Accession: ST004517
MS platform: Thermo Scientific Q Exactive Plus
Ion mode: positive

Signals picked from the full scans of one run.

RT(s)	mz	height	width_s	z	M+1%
785	266.6093	1.2e6	6	2	29
785	340.2840	7.2e5	5	-	-
785	425.3770	6.1e5	3	-	-
785	299.2576	5.6e5	5	-	-
785	617.4334	5.6e5	5	2	81
786	287.6327	2.3e6	3	2	33
786	542.3201	1.9e6	3	1	24
786	146.9801	1.7e6	145	-	-
786	306.2784	1.5e6	5	1	23
786	322.2584	8.4e5	5	-	-
786	573.4070	8.2e5	4	2	51
786	498.3624	7.1e5	3	-	-
786	373.2727	6.5e5	4	-	-
786	595.4204	6.3e5	5	2	60
786	199.1687	5.9e5	4	-	-
786	500.2735	5.5e5	5	1	22
786	532.2108	5.5e5	5	1	22
786	288.6328	5.3e5	3	-	-
786	542.3882	4.5e5	3	-	-
786	410.3103	2.0e6	2	1	19
786	366.2843	1.5e6	3	-	-
786	454.3365	1.1e6	2	-	-
786	551.3936	8.0e5	6	2	57
786	672.4150	4.8e5	5	1	39
786	331.2836	4.8e5	3	-	-
786	349.2579	4.3e5	3	-	-
786	677.3705	3.9e5	3	-	-
786	284.2944	3.9e5	6	-	-
788	529.3806	8.9e5	5	2	61
788	455.3514	6.0e5	3	-	-
789	507.3677	1.1e6	6	2	49
789	600.4307	2.4e6	6	1	31
789	485.3547	1.1e6	6	2	52
789	417.2952	8.3e5	3	-	-
789	399.3576	6.7e5	3	-	-
790	454.2923	2.1e6	3	1	25
790	672.4881	1.1e6	6	1	35
790	463.3418	1.1e6	5	2	54
790	200.9954	8.5e5	25	-	-
790	474.2479	5.2e5	5	-	-
